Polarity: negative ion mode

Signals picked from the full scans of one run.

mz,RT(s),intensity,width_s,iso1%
1168.572,2191,4.6e3,23,24
1235.558,2191,1.2e3,21,-
1145.525,2193,2.8e3,11,-
833.457,2193,2.8e3,11,-
416.908,2193,1.7e3,37,-
1079.543,2193,1.6e3,13,-
1088.533,2196,4.2e3,13,59
1108.557,2196,2.6e3,13,44
554.216,2196,1.4e3,18,-
845.217,2201,5.5e3,16,39
1234.554,2201,2.4e3,18,-
1042.642,2201,1.4e3,23,-
304.113,2204,1.6e3,483,-
691.320,2206,4.1e3,15,36
380.129,2206,1.6e3,35,-
314.950,2206,1.4e3,35,-
1291.625,2209,3.1e3,10,-
668.310,2209,2.8e3,10,-
763.285,2209,1.6e3,10,-
364.893,2209,1.4e3,110,-
222.765,2209,1.4e3,224,-
1214.682,2211,2.4e3,115,-
1259.594,2211,2.4e3,19,-
1265.990,2211,2.1e3,28,-
883.386,2211,2.0e3,7,-
586.275,2214,7.3e3,12,55
1117.525,2214,4.6e3,10,-
1257.586,2214,3.4e3,11,-
1195.544,2216,1.1e4,10,78
1118.538,2216,5.4e3,12,-
1210.598,2216,2.5e3,8,-
1136.664,2216,2.1e3,36,-
1274.480,2217,8.9e3,8,66
1098.514,2217,6.8e3,10,52
1252.409,2217,2.7e3,8,-
779.326,2217,2.3e3,11,-
1100.691,2217,2.3e3,36,-
180.973,2217,1.8e3,17,-
1175.452,2219,1.5e4,10,-
1093.522,2219,1.1e4,10,79
381.514,2219,1.0e4,8,54
1379.643,2219,1.0e4,10,83
269.137,2219,5.5e3,8,-
1188.548,2219,5.4e3,8,-
1106.547,2219,5.0e3,9,-
1145.449,2219,4.2e3,8,-
1165.998,2219,4.0e3,28,-
1076.230,2219,2.6e3,6,-
1315.583,2220,5.9e3,8,-
160.957,2222,7.2e3,30,-
1202.480,2223,5.0e3,20,-
1135.663,2223,4.2e3,55,-
1145.617,2223,2.9e3,11,-
1378.510,2226,1.5e4,11,77
1136.647,2226,1.2e4,14,-
833.362,2226,3.4e3,114,-
179.056,2226,2.8e3,18,-
1136.789,2226,2.3e3,15,-
1153.545,2228,1.3e4,12,61
777.321,2228,1.3e4,19,44
401.521,2228,1.2e4,11,52
1334.504,2228,1.0e4,9,57
1210.591,2228,1.0e4,7,42
1439.660,2228,1.0e4,11,49
1130.524,2228,9.1e3,11,-
1166.566,2228,7.1e3,9,-
1262.505,2228,6.3e3,9,-
1240.466,2228,6.3e3,9,50
1190.478,2228,5.9e3,9,-
1148.701,2228,5.3e3,41,-
1137.428,2228,4.2e3,9,-
1137.678,2228,4.0e3,11,-
1136.309,2228,3.2e3,12,-
1244.476,2229,1.4e4,11,71
1158.536,2229,9.9e3,12,51
1248.569,2229,8.4e3,11,-
728.387,2229,3.6e3,22,-
1136.337,2229,3.3e3,9,196
1136.245,2229,3.0e3,15,161
1304.469,2231,6.5e3,11,-
284.142,2231,4.9e3,13,-
1213.679,2232,5.1e3,79,-
1405.655,2234,6.4e3,12,-
725.325,2234,6.0e3,9,63
636.268,2236,1.1e4,11,39
219.966,2236,3.1e3,178,-
1265.987,2238,2.7e3,44,-
555.230,2238,2.6e3,9,-
1365.995,2240,2.1e3,12,-
728.276,2240,2.0e3,30,-
697.214,2241,2.9e3,31,-
1404.642,2241,2.6e3,12,-
1166.519,2243,1.3e4,12,59
1208.488,2243,1.2e4,10,45
1142.481,2243,1.2e4,12,60
1152.586,2243,8.7e3,12,63
588.278,2243,8.1e3,12,56
1350.515,2243,6.6e3,10,53
1192.519,2243,6.5e3,12,57
1160.526,2243,5.7e3,10,60
1207.480,2243,4.8e3,10,-
1216.479,2243,4.7e3,12,-
1411.666,2243,4.4e3,10,68
1127.562,2243,4.0e3,10,-
1306.510,2243,3.8e3,8,-
1125.548,2243,3.7e3,12,-
392.190,2243,3.7e3,10,-
1276.478,2243,3.2e3,12,-
1126.571,2243,2.3e3,13,-
1220.575,2243,2.2e3,12,-
1131.550,2243,1.6e3,14,-
1150.572,2245,3.2e3,10,-
1108.407,2245,1.8e3,8,-
622.253,2247,2.9e3,11,-
469.230,2250,5.0e3,11,-
266.965,2250,4.0e3,31,-
570.070,2250,3.1e3,31,-
440.929,2250,2.7e3,31,-
1165.993,2250,2.3e3,35,-
681.299,2250,1.7e3,22,-
1158.539,2250,1.6e3,13,-
288.947,2252,7.4e3,36,-
349.106,2252,3.8e3,33,-
348.920,2252,3.8e3,33,-
354.937,2252,3.2e3,31,-
1274.617,2252,1.7e3,9,-
304.113,2252,1.5e3,26,-
464.909,2252,1.5e3,26,-
290.944,2252,1.4e3,22,-
733.295,2252,1.3e3,15,-
207.060,2255,4.8e3,140,-
493.230,2255,3.4e3,14,-
1100.690,2255,1.9e3,18,-
835.360,2255,1.7e3,22,-
1137.664,2255,1.6e3,20,-
417.094,2255,1.5e3,18,-
416.908,2255,1.4e3,18,-
287.953,2257,1.6e3,16,-
222.765,2257,1.3e3,18,-
484.078,2259,2.6e3,30,-
905.277,2259,2.2e3,9,-
478.061,2259,2.1e3,18,-
310.931,2259,1.4e3,16,-
460.914,2261,2.6e3,24,-
501.235,2261,2.5e3,13,-
661.406,2261,2.1e3,31,-
180.973,2261,2.0e3,33,-
1106.543,2263,7.6e3,14,62
555.230,2263,4.2e3,10,-
1046.521,2263,4.1e3,8,-
356.934,2263,2.5e3,30,-
438.932,2263,2.1e3,20,-
322.123,2263,1.4e3,24,-
207.060,2265,4.3e3,10,-
865.300,2265,3.0e3,33,-
1405.653,2265,3.0e3,13,-
174.956,2265,2.3e3,31,-
725.827,2265,2.2e3,6,-
668.254,2265,1.7e3,31,-
1320.839,2267,1.3e4,9,-
1375.644,2267,8.9e3,9,-
1282.519,2269,1.2e4,5,-
1101.537,2269,8.9e3,12,-
1080.661,2270,1.2e4,6,-
1078.160,2271,1.5e4,20,-
1150.548,2271,1.3e4,7,-
1078.103,2271,1.1e4,19,-
1079.293,2273,1.4e4,9,-
1079.959,2273,9.7e3,9,-
1079.098,2274,1.5e4,20,196
1079.740,2274,1.3e4,9,-
1076.553,2274,1.3e4,22,-
1078.075,2277,1.4e4,19,85
1077.715,2277,9.7e3,11,184
1079.213,2277,9.3e3,19,-
1143.473,2278,1.5e4,25,-
1078.901,2278,1.4e4,17,122
1079.271,2278,1.3e4,15,-
1078.186,2278,1.3e4,23,96
1079.874,2278,1.1e4,17,-
1077.935,2279,1.2e4,16,96
534.262,2281,1.4e4,15,-
1079.325,2281,1.1e4,19,291
1079.819,2282,8.5e3,7,-
1079.765,2283,1.5e4,8,-
1077.885,2283,1.1e4,11,-
539.295,2285,8.7e3,7,-
1084.566,2285,8.0e3,19,-
627.262,2286,1.3e4,5,-
1258.521,2286,1.2e4,7,-
1163.513,2288,1.4e4,11,39
1246.462,2289,1.1e4,7,-
382.521,2289,9.0e3,8,-
1147.698,2292,1.1e4,303,-
775.286,2293,6.8e3,9,-
1136.666,2293,2.9e3,50,63
689.304,2295,1.5e4,11,29
160.957,2295,6.2e3,153,-
1343.854,2295,5.5e3,9,227
1129.571,2295,5.4e3,11,-
